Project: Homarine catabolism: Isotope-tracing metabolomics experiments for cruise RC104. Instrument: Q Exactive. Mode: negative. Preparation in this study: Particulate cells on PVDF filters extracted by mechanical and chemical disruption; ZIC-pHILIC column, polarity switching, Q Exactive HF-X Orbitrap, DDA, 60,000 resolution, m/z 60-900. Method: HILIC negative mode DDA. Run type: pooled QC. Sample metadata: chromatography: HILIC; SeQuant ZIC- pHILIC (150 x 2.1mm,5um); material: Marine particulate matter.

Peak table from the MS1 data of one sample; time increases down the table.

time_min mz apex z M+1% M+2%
11.15 160.9051 2.8e4 - - -
11.15 172.8417 2.4e4 - - -
11.15 172.9102 1.4e4 - - -
11.17 61.9902 3.9e4 - - -
11.17 256.7670 3.1e4 - - -
11.17 96.7227 2.5e4 - - -
11.17 211.2802 2.3e4 - - -
11.17 212.8731 2.2e4 - - -
11.17 254.7699 2.2e4 - - -
11.17 179.0554 2.1e4 - - -
11.17 163.0426 1.7e4 - - -
11.17 169.9165 1.2e4 - - -
11.19 145.0510 7.7e4 - - -
11.19 61.9840 4.1e4 - - -
11.19 150.8600 3.3e4 - - -
11.19 204.8482 2.8e4 - - -
11.19 95.9565 2.3e4 - - -
11.19 97.2152 2.1e4 - - -
11.19 216.8560 2.1e4 - - -
11.19 61.0029 1.8e4 - - -
11.19 61.0037 1.6e4 - - -
11.19 215.0824 1.4e4 - - -
11.19 98.9836 1.2e4 - - -
11.21 96.9624 8.3e4 - - -
11.21 99.9689 7.2e4 - - -
11.21 166.8340 6.3e4 - - -
11.21 114.9191 6.3e4 - - -
11.21 240.7893 4.0e4 - - -
11.21 118.0498 3.9e4 - - -
11.21 96.9863 3.1e4 - - -
11.21 171.8309 3.0e4 - - -
11.21 238.7923 2.9e4 - - -
11.21 283.6317 1.6e4 - - -
11.21 137.8908 1.3e4 - - -
11.23 153.8677 6.5e4 - - -
11.23 188.8792 6.1e4 - - -
11.23 113.9227 5.4e4 - - -
11.23 61.0360 4.2e4 - - -
11.23 330.9189 3.6e4 - - -
11.23 222.8231 3.1e4 - - -
11.23 190.8443 2.4e4 - - -
11.23 96.9534 2.2e4 - - -
11.23 186.8501 2.2e4 - - -
11.23 258.7640 2.2e4 - - -
11.25 61.0164 6.1e4 - - -
11.25 226.8087 5.5e4 - - -
11.25 135.8937 4.2e4 - - -
11.25 161.9019 4.1e4 - - -
11.25 312.9085 3.6e4 - - -
11.25 212.8614 3.5e4 - - -
11.25 188.8472 3.3e4 - - -
11.25 190.8764 2.5e4 - - -
11.25 202.8598 1.9e4 - - -
11.25 76.9577 1.8e4 - - -
11.25 244.7837 1.8e4 - - -
11.25 165.8357 1.6e4 - - -
11.25 227.9009 1.4e4 - - -
11.27 96.9746 7.7e4 - - -
11.27 166.8359 6.0e4 - - -
11.27 224.8116 5.4e4 - - -
11.27 186.8820 5.2e4 - - -
11.27 206.8454 4.3e4 - - -
11.27 242.7865 3.8e4 - - -
11.27 243.0985 3.6e4 - - -
11.27 222.8145 3.2e4 - - -
11.27 208.8426 3.0e4 - - -
11.27 228.8059 2.8e4 - - -
11.27 61.9982 2.4e4 - - -
11.27 224.8203 2.1e4 - - -
11.27 220.8260 1.7e4 - - -
11.29 136.8621 1.0e5 - - -
11.29 136.8906 1.0e5 - - -
11.29 110.9333 7.9e4 - - -
11.29 161.8415 7.2e4 - - -
11.29 170.9129 5.2e4 - - -
11.29 159.8442 3.7e4 - - -
11.29 61.9980 3.6e4 - - -
11.29 74.9606 3.5e4 - - -
11.29 292.0723 2.5e4 - - -
11.29 168.8838 2.4e4 - - -
11.29 176.8253 2.4e4 - - -
11.29 204.8568 2.3e4 - - -
11.29 171.8879 2.2e4 - - -
11.31 158.8458 1.1e5 - - -
11.31 184.8934 6.2e4 - - -
11.31 168.9157 4.4e4 - - -
11.31 186.8906 4.0e4 - - -
11.31 186.9241 3.4e4 - - -
11.31 174.8388 3.3e4 - - -
11.31 61.1152 2.3e4 - - -
11.31 176.8359 1.4e4 - - -
11.33 167.8359 1.2e5 - - -
11.33 201.8015 1.1e5 - - -
11.33 166.8323 6.9e4 - - -
11.33 193.8150 6.1e4 - - -
11.33 174.8283 4.9e4 - - -
11.33 187.8603 3.3e4 - - -
11.33 177.8439 2.4e4 - - -
11.33 179.8411 2.3e4 - - -
11.33 138.8591 2.1e4 - - -
